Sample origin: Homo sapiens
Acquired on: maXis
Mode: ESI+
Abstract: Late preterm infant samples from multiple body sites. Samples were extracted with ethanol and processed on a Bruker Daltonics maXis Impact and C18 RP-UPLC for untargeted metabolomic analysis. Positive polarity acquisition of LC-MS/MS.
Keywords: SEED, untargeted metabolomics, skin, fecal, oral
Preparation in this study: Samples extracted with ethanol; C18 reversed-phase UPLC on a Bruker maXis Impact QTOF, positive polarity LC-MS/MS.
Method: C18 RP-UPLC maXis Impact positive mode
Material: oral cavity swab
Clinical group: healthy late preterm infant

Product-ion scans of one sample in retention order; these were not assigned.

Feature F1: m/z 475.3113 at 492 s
>30% | 363.1831 307.1198 251.0539
5-30% | 473.3795 472.3888 472.3457 419.2418 365.1902 364.1899 337.1169 308.1232 269.0650 252.0561
<5% | 147.1204

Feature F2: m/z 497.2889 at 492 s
>30% | 497.2896 494.5800 441.2272
5-30% | 495.5862 495.3724 495.2746 442.2285 385.1576 277.2243 261.1161 95.0898
<5% | 165.0925 119.0903 109.1041

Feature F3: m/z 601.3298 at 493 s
>30% | 601.3299 315.1068
5-30% | 545.2659 527.2545 499.2587 471.1906 259.0425 179.0738
<5% | 546.2700 528.2573 501.2729 500.2610 472.1911 443.1945 365.1483 316.1110 260.0439 177.0349

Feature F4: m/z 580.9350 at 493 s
>30% | 263.0034 235.0076 180.9953
5-30% | 449.2086 319.0674 264.0075 244.9918 237.0598 219.0127 216.9960 199.0068 162.9844 152.9997
<5% | 393.1429 375.1323 291.0723 281.0133

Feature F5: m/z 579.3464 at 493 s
>30% | 263.0034 235.0074 180.9953
5-30% | 449.2071 393.1436 375.1322 319.0677 264.0071 244.9921 237.0598 219.0119 216.9961 199.0062 162.9845 152.9992
<5% | 281.0141

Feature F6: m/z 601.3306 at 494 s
>30% | 601.3305 315.1069
5-30% | 545.2658 527.2550 499.2592 471.1906 316.1099 259.0426 179.0737
<5% | 546.2692 528.2586 501.2746 500.2635 472.1952 445.2101 443.1942 427.2004 260.0464 177.0343

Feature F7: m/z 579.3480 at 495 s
>30% | 263.0036 235.0078 180.9957
5-30% | 449.2081 393.1440 319.0677 264.0064 244.9926 237.0602 219.0122 216.9970 199.0066 162.9847 152.9998
<5% | 375.1335

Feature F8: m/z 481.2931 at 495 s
>30% | 481.2914
5-30% | 425.2277
<5% | 479.3515 426.2252 423.3377 221.1256 138.0964

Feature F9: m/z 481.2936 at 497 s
>30% | 481.2927 479.2775
5-30% | 479.3458 423.2142
<5% | 425.2273 221.1241

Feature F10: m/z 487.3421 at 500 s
>30% | 487.3406
<5% | 485.3605 484.8347 484.3337 484.2899 466.8164 411.2833 371.2415 353.2405 290.6910 289.1416 232.1402 203.1187 189.1341 157.1278 133.1061

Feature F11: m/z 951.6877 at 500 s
>30% | 951.6880
<5% | 948.7370 947.7306 215.1704 158.1318 157.1276 99.0830

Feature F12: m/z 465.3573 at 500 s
>30% | 463.3395 175.1416 157.1268 117.0943 115.0798 99.0854
5-30% | 121.1048 118.0991

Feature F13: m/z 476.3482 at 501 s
>30% | 429.2936 371.2552 295.1986 157.1265 115.0796 99.0830
5-30% | 476.3483 469.3242 430.2954 412.2843 411.2832 372.2630 363.1844 353.2379 313.2102 307.1179 297.1985 296.2050 273.1725 255.1642 251.0525 233.1833 215.1700 175.1341 158.1307 117.0961 107.0888 101.1006

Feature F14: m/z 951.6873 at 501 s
>30% | 951.6873
<5% | 947.7332 215.1720 158.1304 157.1273 99.0834

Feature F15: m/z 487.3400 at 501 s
>30% | 487.3391
<5% | 485.3579 484.8384 484.3377 469.3251 466.3181 447.3041 429.2914 371.2492 353.2365 347.1805 295.1970 290.1842 261.1648 203.1183 179.0345 177.1191 173.0604 157.1275 121.0706 115.0786 99.0838

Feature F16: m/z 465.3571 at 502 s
>30% | 463.3310 117.0950
5-30% | 337.1185 242.2891 175.1371 157.1286 115.0789 99.0829

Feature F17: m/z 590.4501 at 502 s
>30% | 397.2321 379.2211 175.1389 117.0945
5-30% | 588.4383 587.4280 533.2655 398.2358 380.2268 323.1548 295.1609 245.1104 233.1821 233.1003 227.0974 209.0628 189.0454 180.9948 176.1423 171.0338 157.1284 143.0378 118.0992 115.0791 108.0891 99.0832 87.0479 59.0533

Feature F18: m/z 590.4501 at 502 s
>30% | 587.4307 379.2217 175.1389 157.1275 117.0943
5-30% | 588.4339 533.2659 398.2356 397.2338 323.1556 265.1288 245.1086 233.1827 227.0970 209.0623 189.0449 180.9958 176.1428 171.0328 163.0578 143.0379 118.0979 115.0802 108.0897 99.0840 99.0116 87.0468 59.0532

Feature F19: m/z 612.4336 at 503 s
>30% | 612.4333
<5% | 610.4280 610.3617 609.9261 609.4261 609.3495 563.3941 561.2596 545.3835 505.3520 447.3037 417.2507 389.2642 371.2523 331.1042 315.1060 313.2096 283.2724 275.0367 269.1465 265.1285 259.0419 233.1817 209.0639 180.9947 175.1376 173.0861 117.0940

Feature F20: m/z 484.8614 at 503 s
>30% | 483.3207 481.5660 466.8152 466.3148 371.2487 347.1792 249.1106 232.1400 203.1209 157.1281

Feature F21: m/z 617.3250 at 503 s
>30% | 617.3251
5-30% | 614.4449 613.9360 561.2644 543.2499 540.0219 487.1827 389.1807 333.1179 331.1000 316.1095 315.1071 275.0381 269.1438 259.0413 179.0732
<5% | 615.4565 613.4325 562.2571 558.0302 515.2562 478.0038 476.0090 415.9840 393.9807 195.0683 177.0324 167.0731

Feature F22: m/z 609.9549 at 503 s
>30% | 505.3505 447.3069 389.2620 331.2185 313.2072 283.2719 233.1814 180.9959 175.1386 117.0944
5-30% | 563.3908 545.3759 506.3563 487.3389 371.2464 365.1461 265.1284 209.0649 186.1294 176.1391 157.1282 157.1078 155.0759 118.0987 99.0842 99.0117

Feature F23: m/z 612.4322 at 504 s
>30% | 612.4326
<5% | 610.4324 610.3452 609.9342 609.4200 609.3457 563.3909 505.3466 448.3049 447.3060 409.1332 389.2637 389.1833 331.2157 315.1076 283.2716 269.1438 265.1263 259.0418 255.1653 233.1809 199.0091 186.1286 180.9959 179.0722 175.1388 117.0949 99.0097

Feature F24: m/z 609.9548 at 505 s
>30% | 563.3912 505.3475 447.3056 389.2613 331.2198 180.9948 175.1384 117.0947
5-30% | 564.4025 545.3766 506.3592 417.2487 409.1414 371.2528 313.2061 265.1262 255.1657 234.1839 233.1805 215.1410 209.0611 186.1320 157.1100 155.0749 118.0994 115.0789 99.0836 99.0116

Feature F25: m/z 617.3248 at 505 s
>30% | 617.3242
5-30% | 614.4381 613.9377 561.2593 543.2514 540.0199 389.1801 331.1004 315.1072 269.1435 259.0424 179.0739
<5% | 615.4531 562.2632 558.0358 515.2532 487.1882 478.0056 476.0090 456.0057 413.9922 390.1818 333.1167 316.1083 275.0370 195.0691 177.0336 167.0751

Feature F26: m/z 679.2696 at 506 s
>30% | 365.1466 337.1153
5-30% | 366.1502 338.1179

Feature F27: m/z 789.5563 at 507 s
>30% | 789.5562
5-30% | 184.0777
<5% | 788.0314 787.6171 787.5386 786.6174 786.5513 691.5114 605.5668 603.5649 552.3391 551.3347 475.3314 446.2479 445.2458 365.1524 337.1122 311.2962 310.2934 309.2886 185.0843 157.1262 133.0914 117.0937 117.0572 89.0617

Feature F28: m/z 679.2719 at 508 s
>30% | 365.1466 337.1150 309.2889
5-30% | 366.1495 338.1172 310.2920

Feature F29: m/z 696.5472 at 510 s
>30% | 309.2881
5-30% | 310.2911 133.0899

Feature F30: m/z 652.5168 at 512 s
>30% | 337.1140
5-30% | 338.1174 310.2896 309.2873

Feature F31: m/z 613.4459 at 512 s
>30% | 613.4457
5-30% | 611.9266 611.4244
<5% | 310.2927 309.2853

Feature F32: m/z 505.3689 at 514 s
>30% | 309.2875 157.1267 99.0838
5-30% | 503.3287 487.3396 469.3236 430.2985 429.2945 411.2790 373.1847 372.2600 371.2522 353.2386 313.2081 310.2902 295.1944 215.1694 175.1361 117.0949 115.0787 81.0334
<5% | 354.2424 243.0499 158.1299

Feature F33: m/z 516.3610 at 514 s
>30% | 516.3606
<5% | 514.3604 513.8489 513.3535 495.8391 495.3366 447.3047 429.2949 371.2523 309.2877 157.1269 115.0793 99.0832

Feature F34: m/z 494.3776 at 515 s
>30% | 175.1371 157.1267 117.0946 115.0795 99.0845
5-30% | 492.5605 233.1818 176.1412 97.0654 87.0463

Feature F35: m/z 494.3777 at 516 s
>30% | 175.1376 157.1262 117.0937 115.0781 99.0832 87.0482 59.0525
5-30% | 270.3241 233.1876 118.1007 97.0666 81.0720

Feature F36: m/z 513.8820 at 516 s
>30% | 495.3333 371.2494 157.1274 99.0841
5-30% | 511.3739 496.3352 487.3417 469.3237 429.2932 411.2812 389.2615 353.2365 347.1844 313.2779 295.1985 203.1172 158.1294 115.0778

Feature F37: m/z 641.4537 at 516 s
>30% | 641.4525
<5% | 639.4271 638.9408 638.4418 621.4344 563.3881 506.3525 505.3493 448.3103 447.3034 429.2946 389.2616 338.1172 337.1147 331.2158 326.2094 325.2075 313.2086 297.2876 233.1829 186.1327 175.1384 157.1092 117.0943

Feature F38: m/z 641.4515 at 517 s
>30% | 641.4527
5-30% | 325.2082
<5% | 639.4194 638.4453 621.4341 564.3955 563.3920 505.3475 447.3038 429.2916 390.2682 389.2602 371.2469 338.1164 337.1138 331.2159 326.2104 313.2053 297.2877 233.1802 186.1298 176.1405 175.1373 157.1283 157.1078 117.0942 115.0785 99.0834

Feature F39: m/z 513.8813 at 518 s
>30% | 511.4121 495.3375 157.1269 99.0826
5-30% | 487.3438 477.3587 371.2532 353.2443 227.1341 89.0617

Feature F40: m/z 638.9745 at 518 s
>30% | 505.3439 447.3046 337.1137 325.2075 175.1382 117.0945
5-30% | 637.3780 621.4365 564.3922 563.3870 506.3575 448.3038 445.2813 429.2947 389.2599 338.1165 331.2164 326.2104 313.2047 291.2247 255.1609 233.1799 186.1309 176.1400 157.1248 157.1085 115.0787 99.0841

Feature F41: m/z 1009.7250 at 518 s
>30% | 1009.7256
<5% | 1007.7178 1006.7764 1006.7053 1005.7773 215.1716 158.1288 157.1261 117.0950 99.0843

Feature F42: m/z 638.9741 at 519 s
>30% | 505.3473 447.3057 389.2604 337.1124 325.2067 233.1815 175.1381 117.0930
5-30% | 637.4633 637.3908 622.4388 621.4321 564.3889 563.3909 503.3271 448.3093 445.2740 429.2927 390.2652 338.1150 331.2192 326.2110 313.2054 255.1623 186.1293 157.1274 115.0767 99.0834

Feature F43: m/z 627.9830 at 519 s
>30% | 621.4332 563.3885 505.3478 447.3049 389.2603 233.1808 175.1376 117.0943 115.0786
5-30% | 626.4355 622.4357 603.4219 561.3737 506.3454 503.3386 448.3016 445.2896 429.2970 371.2503 331.2156 313.2065 255.1644 215.1668 157.1254 157.1067 118.0959 108.0894 99.0825

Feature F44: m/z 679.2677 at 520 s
>30% | 365.1454 337.1128
5-30% | 677.4658 366.1480 338.1161

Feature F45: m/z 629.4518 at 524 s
>30% | 115.0781
5-30% | 627.4413 626.9244 626.4298 619.4147 561.3710 503.3220 445.2855 427.2691 389.2595 387.2440 369.2320 329.1962 325.2069 311.1859 267.0192 249.0087 233.1783 231.1686 185.1162 175.1371 173.1203 157.1280 117.0938 116.0800 101.0623 99.0816 97.0666

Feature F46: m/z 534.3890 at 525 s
>30% | 157.1265 99.0833
5-30% | 531.3926 527.3708 487.3332 470.3396 469.3262 430.3005 429.2940 411.2830 372.2515 371.2495 354.2407 353.2340 337.1137 313.2101 295.1961 255.1648 215.1676 175.1376 158.1315 117.0958 115.0779 101.0983 81.0735 81.0327
<5% | 369.2374 325.2122

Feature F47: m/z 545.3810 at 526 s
>30% | 545.3802
<5% | 543.4384 543.3810 542.8763 542.3761 524.8607 524.3570 487.3366 371.2519 338.1153 337.1119 313.2027 233.0844 215.1696 157.1262 117.0938 115.0772 99.0817

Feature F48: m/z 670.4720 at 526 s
>30% | 670.4719
5-30% | 117.0935
<5% | 667.9644 667.5322 667.4531 563.3913 505.3456 447.3033 429.2895 389.2604 371.2492 365.1440 331.2198 325.2076 313.2043 291.2231 255.1595 233.1830 186.1290 177.1206 175.1372 157.1260 99.0828 81.0342

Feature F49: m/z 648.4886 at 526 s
>30% | 337.1133
5-30% | 338.1152 175.1371 117.0939

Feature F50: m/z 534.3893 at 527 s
>30% | 157.1264 99.0831
5-30% | 527.3671 487.3371 469.3261 430.2972 429.2917 411.2832 372.2523 371.2505 353.2370 295.1956 233.1817 215.1704 175.1367 158.1316 117.0933 115.0775 81.0331
<5% | 488.3371 354.2361 313.2054 296.1997 159.1382

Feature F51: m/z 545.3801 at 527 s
>30% | 545.3799
<5% | 543.4401 542.8741 542.3751 524.3588 429.2908 371.2516 337.1131 295.1937 215.1704 157.1261 115.0781 99.0837
